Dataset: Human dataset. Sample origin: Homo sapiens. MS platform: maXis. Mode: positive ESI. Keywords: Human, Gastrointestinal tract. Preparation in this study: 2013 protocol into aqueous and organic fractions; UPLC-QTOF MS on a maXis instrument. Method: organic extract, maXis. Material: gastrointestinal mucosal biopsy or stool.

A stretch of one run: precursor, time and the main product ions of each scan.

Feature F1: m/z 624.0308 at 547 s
#m/z	Intensity
477.9869	53
540.0040	120
558.0135	44
622.0278	999

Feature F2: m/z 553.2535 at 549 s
#m/z	Intensity
119.0849	61
133.0628	50
154.1062	47
185.0114	70
198.0502	47
302.7961	47
331.2069	54
343.0215	48
419.1806	131
553.2552	999

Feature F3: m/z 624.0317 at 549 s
#m/z	Intensity
477.9882	50
540.0045	130
622.0289	999

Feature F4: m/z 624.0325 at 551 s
#m/z	Intensity
393.9675	40
477.9880	53
540.0048	128
558.0140	44
622.0283	999

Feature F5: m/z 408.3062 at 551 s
#m/z	Intensity
125.0000	180
150.0876	176
178.1191	254
184.0718	999
221.1713	160
248.1609	176
250.1759	477
251.1821	154
264.2678	710
266.1696	181

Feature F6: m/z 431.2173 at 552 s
#m/z	Intensity
133.1128	201
135.9254	207
174.0147	148
217.0457	156
255.0710	136
323.2829	144
329.0662	160
404.2943	140
429.3059	160
431.2163	999

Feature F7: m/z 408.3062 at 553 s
#m/z	Intensity
98.9822	89
164.1038	84
184.0715	999
185.0729	177
248.1641	124
250.1769	172
264.2663	564
265.2725	120
266.1699	87
335.1664	82

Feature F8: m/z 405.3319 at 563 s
#m/z	Intensity
124.9994	266
135.1132	137
184.0708	758
185.0732	160
250.1735	136
264.2696	212
321.2038	241
339.2191	249
403.3104	241
405.3309	999

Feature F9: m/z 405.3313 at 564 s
#m/z	Intensity
124.9984	112
184.0713	614
185.0771	101
264.2668	386
321.2079	184
339.2161	259
357.2279	122
403.3193	177
403.3676	92
405.3318	999

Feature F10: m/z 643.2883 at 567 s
#m/z	Intensity
104.1048	87
125.0003	93
139.0369	87
181.0783	98
184.0728	217
354.1887	88
364.9648	88
413.3050	108
505.4130	94
643.2896	999

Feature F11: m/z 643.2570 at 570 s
#m/z	Intensity
132.0556	30
166.0546	35
184.0615	57
234.1353	30
239.0762	33
284.0969	31
375.1444	96
622.2782	32
624.2773	38
643.2563	999

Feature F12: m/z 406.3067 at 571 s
#m/z	Intensity
86.8956	68
124.9939	230
149.1252	69
160.9688	70
166.0521	92
168.9745	68
184.0631	999
241.0565	73
264.2525	719
265.2563	267

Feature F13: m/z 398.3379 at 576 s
#m/z	Intensity
95.0846	782
115.9636	914
117.9585	999
147.1159	481
184.0733	811
239.1743	462
247.9293	589
348.0171	467
376.3072	457
383.3312	627

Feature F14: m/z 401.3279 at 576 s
#m/z	Intensity
117.9546	248
157.0970	234
159.1117	221
163.1069	203
173.0891	231
175.1046	203
187.1441	191
383.3173	332
384.3217	169
401.3275	999

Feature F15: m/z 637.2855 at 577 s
#m/z	Intensity
147.1124	114
337.0112	324
338.0145	112
393.0739	326
525.1619	349
526.1677	125
581.2250	999
582.2266	292
583.2285	156
637.2820	333

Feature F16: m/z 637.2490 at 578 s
#m/z	Intensity
147.1033	80
239.0247	68
336.9933	364
393.0504	416
469.0753	84
525.1321	419
526.1353	100
581.1912	999
582.1940	372
637.2486	323

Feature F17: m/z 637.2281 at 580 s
#m/z	Intensity
147.0981	96
336.9818	380
393.0370	381
394.0396	69
469.0587	74
525.1142	381
526.1170	97
581.1712	999
582.1734	297
637.2260	319

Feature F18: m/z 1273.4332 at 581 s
#m/z	Intensity
581.1658	386
582.1680	92
637.2214	999
638.2237	307
639.2252	59

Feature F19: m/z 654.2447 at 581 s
#m/z	Intensity
336.9784	133
393.0333	205
525.1103	245
526.1118	79
581.1651	999
582.1680	278
583.1713	77
637.2206	583
638.2229	241
639.2264	49

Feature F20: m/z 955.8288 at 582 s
#m/z	Intensity
393.0331	55
525.1103	108
581.1656	643
582.1688	187
637.2212	999
638.2234	345
639.2260	75

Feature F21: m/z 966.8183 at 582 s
#m/z	Intensity
525.1101	91
581.1656	538
582.1703	196
583.1729	60
637.2202	999
638.2234	331
639.2247	73
659.1994	911
660.2025	321
661.2038	71

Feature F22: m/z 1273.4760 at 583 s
#m/z	Intensity
525.1257	46
581.1854	423
582.1879	167
637.2411	999
638.2452	368
639.2491	71

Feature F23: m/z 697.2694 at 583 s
#m/z	Intensity
525.1245	45
581.1844	188
637.2402	92
659.2207	999
660.2242	217

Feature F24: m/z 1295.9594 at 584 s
#m/z	Intensity
184.0560	40
581.1777	45
637.2451	121
638.2476	66
659.2206	999
660.2218	418
661.2286	118

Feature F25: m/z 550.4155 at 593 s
#m/z	Intensity
146.9861	179
184.0695	241
378.4025	999
379.4081	592
396.4197	572
476.3830	206
493.9894	199
532.3990	297
548.0337	239
550.4101	185

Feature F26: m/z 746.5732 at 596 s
#m/z	Intensity
184.0720	999
185.0735	84
279.2570	66
290.2857	60
323.3151	67
603.5266	196
604.5460	98
605.5487	500
606.5500	190
607.5617	87

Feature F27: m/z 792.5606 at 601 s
#m/z	Intensity
184.0723	999
185.0756	145
341.3028	50
352.2837	53
605.5483	349
606.5504	107
789.6121	41

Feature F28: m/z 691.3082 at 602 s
#m/z	Intensity
147.0816	73
151.0763	76
156.0817	78
184.0711	226
332.9940	71
336.1536	73
463.3318	73
628.1519	72
686.9066	76
691.3093	999

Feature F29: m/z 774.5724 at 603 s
#m/z	Intensity
184.0723	999
185.0744	100
592.5641	40
633.5748	124

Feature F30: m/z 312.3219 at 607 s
#m/z	Intensity
116.1086	140
123.1155	91
144.1434	116
185.0279	85
209.1264	85
228.2282	76
255.1236	80
271.1996	80
295.1883	91
312.3224	999
